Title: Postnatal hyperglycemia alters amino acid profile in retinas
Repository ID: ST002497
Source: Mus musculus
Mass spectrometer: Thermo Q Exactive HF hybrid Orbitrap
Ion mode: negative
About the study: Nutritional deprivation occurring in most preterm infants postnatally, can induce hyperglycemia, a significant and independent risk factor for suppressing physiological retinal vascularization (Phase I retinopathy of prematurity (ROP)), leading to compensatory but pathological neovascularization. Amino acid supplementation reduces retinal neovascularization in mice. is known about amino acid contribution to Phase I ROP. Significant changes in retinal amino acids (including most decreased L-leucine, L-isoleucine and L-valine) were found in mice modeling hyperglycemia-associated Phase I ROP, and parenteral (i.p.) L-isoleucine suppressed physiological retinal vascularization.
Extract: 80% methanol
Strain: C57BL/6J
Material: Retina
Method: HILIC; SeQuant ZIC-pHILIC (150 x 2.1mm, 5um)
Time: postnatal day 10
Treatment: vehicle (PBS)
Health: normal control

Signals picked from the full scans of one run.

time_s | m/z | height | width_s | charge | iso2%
33 | 82.0398 | 5.4e5 | 145 | - | -
33 | 81.0446 | 2.1e5 | 172 | - | -
33 | 111.0551 | 2.0e5 | 148 | 1 | -
33 | 68.0129 | 1.7e5 | 27 | - | -
33 | 107.0239 | 1.6e5 | 112 | - | -
35 | 134.0347 | 3.1e5 | 113 | 1 | -
37 | 138.0660 | 2.4e5 | 150 | - | -
51 | 172.0617 | 2.0e5 | 105 | 1 | -
51 | 216.0882 | 1.2e5 | 105 | - | -
51 | 162.0773 | 1.2e5 | 103 | - | -
70 | 106.0397 | 1.3e7 | 170 | 1 | -
70 | 107.0350 | 3.9e6 | 170 | - | -
70 | 109.0394 | 1.6e6 | 148 | 1 | 1
70 | 132.0554 | 1.3e6 | 112 | 1 | -
70 | 145.0507 | 1.1e6 | 137 | - | -
70 | 91.0289 | 8.8e5 | 145 | - | -
70 | 163.0613 | 7.9e5 | 105 | - | -
70 | 131.0350 | 7.2e5 | 102 | 1 | 12
70 | 133.0507 | 6.6e5 | 139 | - | -
70 | 121.0507 | 5.4e5 | 106 | - | -
70 | 148.0504 | 5.4e5 | 109 | - | -
70 | 120.0554 | 5.2e5 | 145 | 1 | -
70 | 130.0398 | 5.0e5 | 24 | - | -
70 | 110.0347 | 5.0e5 | 166 | 1 | -
70 | 186.0774 | 4.7e5 | 153 | - | -
70 | 157.0508 | 4.4e5 | 103 | - | -
70 | 150.0660 | 4.4e5 | 148 | - | -
70 | 171.0665 | 4.3e5 | 105 | 1 | -
70 | 159.0664 | 4.2e5 | 105 | - | -
70 | 122.0347 | 4.2e5 | 72 | - | -
70 | 147.0664 | 3.5e5 | 106 | - | -
70 | 118.0398 | 3.5e5 | 103 | 1 | 5
70 | 123.0551 | 3.5e5 | 150 | - | -
70 | 105.0446 | 3.3e5 | 148 | - | -
70 | 177.0771 | 3.2e5 | 68 | - | -
70 | 175.0614 | 3.0e5 | 88 | - | -
70 | 124.0503 | 2.9e5 | 147 | - | -
70 | 149.0456 | 2.5e5 | 140 | - | -
70 | 90.0085 | 2.5e5 | 11 | - | -
70 | 162.0661 | 2.4e5 | 110 | 1 | -
70 | 189.0771 | 2.2e5 | 105 | 1 | 8
70 | 173.0821 | 2.1e5 | 112 | - | -
70 | 198.0775 | 2.1e5 | 56 | 1 | -
70 | 190.0724 | 1.9e5 | 139 | 1 | 10
70 | 146.0711 | 1.8e5 | 87 | - | -
70 | 202.0724 | 1.8e5 | 50 | - | -
70 | 144.0555 | 1.6e5 | 98 | 1 | -
70 | 134.0711 | 1.5e5 | 148 | - | -
70 | 187.0614 | 1.5e5 | 11 | - | -
70 | 161.0820 | 1.5e5 | 71 | 1 | -
70 | 213.0885 | 1.5e5 | 152 | - | -
70 | 116.0241 | 1.4e5 | 14 | - | -
70 | 160.0616 | 1.4e5 | 86 | - | -
70 | 96.0555 | 1.3e5 | 103 | - | -
70 | 225.0886 | 1.3e5 | 95 | 1 | -
70 | 200.0932 | 1.2e5 | 106 | 1 | -
70 | 184.0618 | 1.2e5 | 102 | 1 | 18
70 | 174.0773 | 1.2e5 | 27 | - | -
70 | 158.0460 | 1.2e5 | 101 | - | -
70 | 108.0554 | 1.1e5 | 103 | - | -
70 | 160.0504 | 1.1e5 | 26 | - | -
70 | 135.0663 | 1.1e5 | 105 | - | -
74 | 108.0384 | 1.3e5 | 171 | - | -
75 | 107.0430 | 5.0e5 | 123 | - | -
75 | 97.0395 | 1.7e5 | 90 | - | -
75 | 82.0286 | 1.3e5 | 110 | - | -
97 | 228.9310 | 1.7e5 | 129 | - | -
104 | 188.9383 | 2.1e5 | 129 | - | -
104 | 122.9663 | 1.2e5 | 129 | - | -
130 | 172.9568 | 2.1e5 | 129 | - | -
143 | 834.5300 | 2.3e5 | 17 | 1 | -
143 | 885.5506 | 2.0e5 | 19 | 1 | 19
148 | 165.0397 | 3.0e5 | 15 | - | -
148 | 239.0590 | 2.7e5 | 17 | 1 | 8
148 | 790.5403 | 2.7e5 | 18 | 1 | -
148 | 313.0780 | 1.7e5 | 14 | - | -
150 | 325.1838 | 5.0e6 | 14 | 1 | 4
150 | 339.1993 | 2.3e6 | 16 | 1 | 4
150 | 820.5719 | 3.1e5 | 22 | 1 | 13
150 | 794.5561 | 2.3e5 | 24 | 1 | 14
150 | 762.5085 | 1.7e5 | 17 | 1 | 17
150 | 387.1844 | 1.3e5 | 14 | 1 | -
150 | 866.5560 | 1.2e5 | 21 | 1 | 29
151 | 311.1682 | 9.8e6 | 16 | 1 | 4
151 | 373.1686 | 1.9e5 | 14 | 1 | -
153 | 297.1525 | 5.5e6 | 14 | 1 | 4
153 | 283.2638 | 1.2e6 | 17 | 1 | 2
153 | 265.1475 | 1.6e5 | 14 | 1 | -
155 | 281.2482 | 4.4e5 | 17 | 1 | -
155 | 327.2324 | 3.6e5 | 16 | 1 | -
155 | 295.1369 | 2.0e5 | 12 | 1 | -
155 | 792.5404 | 1.6e5 | 22 | 1 | -
155 | 309.1526 | 1.6e5 | 14 | 1 | -
155 | 283.1369 | 1.3e5 | 12 | 1 | -
155 | 106.0201 | 1.2e5 | 21 | - | -
157 | 326.3059 | 3.1e6 | 17 | 1 | 2
157 | 255.2324 | 2.0e6 | 17 | 1 | 1
157 | 303.2325 | 4.6e5 | 23 | - | -
157 | 279.2325 | 3.4e5 | 15 | 1 | -
157 | 305.1754 | 2.1e5 | 14 | 1 | -
